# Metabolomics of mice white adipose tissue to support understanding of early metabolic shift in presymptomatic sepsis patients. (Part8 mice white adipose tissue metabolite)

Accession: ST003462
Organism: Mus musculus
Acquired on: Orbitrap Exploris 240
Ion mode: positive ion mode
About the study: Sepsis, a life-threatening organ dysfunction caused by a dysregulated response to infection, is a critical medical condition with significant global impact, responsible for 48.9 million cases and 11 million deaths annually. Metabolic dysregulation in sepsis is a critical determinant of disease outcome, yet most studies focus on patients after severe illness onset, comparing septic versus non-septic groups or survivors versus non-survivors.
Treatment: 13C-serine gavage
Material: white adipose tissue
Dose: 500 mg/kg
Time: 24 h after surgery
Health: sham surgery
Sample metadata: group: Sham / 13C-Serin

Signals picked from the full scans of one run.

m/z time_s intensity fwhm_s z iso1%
529.335 386 1.1e5 3 - -
805.472 386 5.9e5 3 2 85
358.222 386 5.1e5 3 - -
408.709 386 3.8e5 3 2 38
691.863 386 3.4e5 3 - -
838.469 386 2.9e5 3 1 60
566.642 386 2.1e5 3 - -
672.009 386 1.9e5 3 3 151
430.209 386 1.8e5 3 - -
703.380 386 1.7e5 3 - -
407.229 386 1.7e5 3 - -
292.212 386 1.3e5 4 - -
353.225 386 1.2e5 5 - -
544.978 386 1.0e5 3 - -
767.946 387 7.7e5 3 2 75
81.070 387 5.6e5 3 - -
537.265 387 5.6e5 3 - -
544.345 387 4.8e5 3 - -
515.282 387 4.4e5 2 - -
105.033 387 4.2e5 3 - -
127.075 387 3.9e5 3 - -
180.065 387 3.8e5 3 - -
564.344 387 3.7e5 3 3 122
129.055 387 3.6e5 3 - -
101.060 387 2.6e5 4 - -
736.076 387 1.9e5 3 3 100
374.239 387 1.9e5 3 - -
109.065 387 1.7e5 4 - -
153.091 387 1.7e5 3 - -
104.071 388 8.6e5 3 - -
432.990 388 5.7e5 3 2 29
705.391 388 5.4e5 3 3 125
432.739 388 5.3e5 3 2 57
202.180 388 5.1e5 3 - -
644.861 388 2.9e5 3 2 56
156.102 388 2.9e5 3 - -
334.140 388 2.1e5 3 - -
216.123 388 1.7e5 3 - -
423.760 388 1.6e5 3 - -
634.361 388 1.0e5 3 - -
421.256 388 1.1e6 3 - -
733.902 388 1.1e6 3 2 77
583.377 388 1.0e6 6 2 66
389.588 388 5.2e5 5 - -
316.223 388 4.5e5 3 - -
253.164 388 4.0e5 3 - -
614.314 388 3.3e5 3 - -
620.351 388 2.8e5 3 - -
664.303 388 1.6e5 3 - -
371.228 389 1.3e6 3 - -
573.817 389 7.8e5 3 2 65
658.360 389 5.9e5 3 2 72
267.168 389 4.4e5 3 - -
298.116 389 4.4e5 2 - -
86.096 389 4.3e5 3 - -
732.752 389 4.3e5 3 - -
460.238 389 3.1e5 3 - -
823.970 389 3.0e5 3 - -
359.229 389 2.8e5 3 - -
732.863 389 2.7e5 3 - -
824.094 389 2.3e5 4 - -
430.302 389 2.2e5 3 - -
824.219 389 2.2e5 3 - -
732.975 389 1.7e5 3 - -
389.923 389 1.7e5 5 - -
249.127 389 1.6e5 5 - -
393.211 389 1.6e5 4 - -
824.343 389 1.6e5 3 - -
941.821 389 1.6e5 3 - -
652.697 389 1.4e5 3 3 80
222.149 389 1.1e5 4 - -
117.070 390 8.2e5 3 - -
450.761 390 8.2e5 3 - -
205.083 390 6.4e5 4 - -
734.198 390 3.8e5 3 - -
259.108 390 3.5e5 3 - -
732.640 390 3.1e5 3 - -
825.845 390 2.8e5 3 - -
455.735 390 2.3e5 3 - -
812.481 390 2.2e5 3 - -
320.243 390 2.2e5 4 - -
734.531 390 2.0e5 4 - -
444.318 390 1.8e5 3 - -
525.633 390 1.8e5 4 3 73
825.721 390 1.8e5 3 - -
766.399 390 1.7e5 3 - -
657.358 390 1.5e5 4 - -
624.343 390 1.5e5 3 - -
943.823 390 1.4e5 4 - -
158.118 390 1.3e5 8 - -
179.128 390 1.2e5 5 - -
430.244 390 1.1e6 3 - -
420.005 390 7.3e5 3 - -
420.256 390 6.4e5 3 - -
373.281 390 5.1e5 3 - -
458.309 390 4.6e5 3 - -
734.309 390 3.6e5 3 - -
285.124 390 3.6e5 3 - -
637.841 390 3.2e5 3 2 65
316.127 390 3.2e5 3 - -
825.972 390 2.6e5 3 - -
472.324 390 2.5e5 3 - -
734.087 390 2.2e5 4 - -
826.097 390 2.2e5 3 - -
501.606 390 2.0e5 3 - -
738.746 390 1.5e5 3 - -
616.844 390 1.5e5 3 - -
943.680 390 1.4e5 3 - -
889.121 390 1.3e5 3 - -
476.319 390 1.0e5 4 - -
584.310 391 3.7e5 5 2 65
752.410 391 2.8e5 3 - -
380.218 391 2.7e5 3 - -
822.779 391 1.5e5 3 3 120
191.128 391 1.1e5 3 - -
249.157 391 1.1e5 3 - -
446.260 392 1.3e6 3 1 18
287.137 392 1.2e6 3 - -
600.859 392 1.1e6 3 2 42
243.170 392 9.8e5 3 - -
409.242 392 8.5e5 3 1 19
600.609 392 8.3e5 3 2 77
401.287 392 7.9e5 3 - -
174.149 392 6.5e5 3 - -
414.249 392 5.6e5 4 - -
666.430 392 5.5e5 3 1 37
800.478 392 4.1e5 3 3 145
166.086 392 3.9e5 3 - -
334.178 392 3.8e5 7 - -
72.081 392 3.1e5 3 - -
625.587 392 2.1e5 3 - -
694.681 392 1.7e5 3 - -
722.900 392 1.4e5 3 2 130
297.127 392 1.2e6 3 - -
487.324 392 6.8e5 3 - -
636.357 392 6.5e5 3 3 88
671.382 392 6.1e5 3 2 72
612.842 392 2.7e5 3 2 44
745.843 392 2.4e5 3 - -
297.191 392 1.9e5 4 - -
477.770 392 1.9e5 3 - -
485.280 392 1.9e5 3 - -
661.030 392 1.6e5 3 - -
360.213 392 1.4e5 3 - -
578.952 392 1.4e5 3 3 122
807.438 392 1.4e5 3 - -
99.044 392 1.3e5 10 - -
749.384 392 1.2e5 5 - -
717.707 392 1.1e5 3 - -
682.380 393 7.9e5 3 2 50
682.129 393 4.8e5 3 2 110
408.213 393 4.4e5 3 - -
791.396 393 4.2e5 3 2 73
248.222 393 3.9e5 2 - -
657.430 393 3.7e5 3 - -
791.147 393 3.0e5 3 2 116
702.374 393 3.0e5 3 - -
418.265 393 2.2e5 3 - -
909.170 393 2.1e5 3 3 123
217.107 393 1.7e5 4 - -
601.289 393 1.6e5 3 - -
781.754 393 1.2e5 3 - -
503.325 394 1.1e6 3 1 25
252.166 394 8.1e5 3 2 29
585.878 394 5.8e5 3 - -
345.213 394 4.9e5 5 - -
390.921 394 4.6e5 3 3 80
375.203 394 3.3e5 3 - -
372.202 394 3.1e5 3 - -
504.265 394 3.0e5 3 - -
485.327 394 2.6e5 3 - -
367.195 394 1.9e5 3 - -
662.878 394 7.2e5 3 - -
631.204 394 3.5e5 3 - -
757.242 394 3.2e5 3 - -
620.333 394 3.1e5 3 - -
631.037 394 2.8e5 3 - -
111.092 394 1.4e5 66 - -
541.175 394 1.4e5 3 - -
251.139 395 1.1e6 3 1 18
332.218 395 6.1e5 3 - -
687.881 395 5.0e5 3 - -
260.160 395 4.8e5 4 - -
282.142 395 3.7e5 4 - -
415.254 395 3.2e5 3 - -
687.631 395 2.9e5 3 2 69
519.799 395 2.8e5 2 - -
132.102 395 2.7e5 7 - -
406.748 395 2.7e5 3 - -
327.138 395 2.2e5 3 - -
491.797 395 1.8e5 4 2 54
756.841 395 1.5e5 3 - -
805.976 395 1.2e5 3 - -
155.107 395 1.1e5 18 - -
772.437 396 8.0e5 3 - -
243.170 396 7.5e5 3 - -
500.765 396 5.6e5 3 - -
772.326 396 4.4e5 3 3 131
772.771 396 4.2e5 3 - -
314.217 396 3.9e5 4 - -
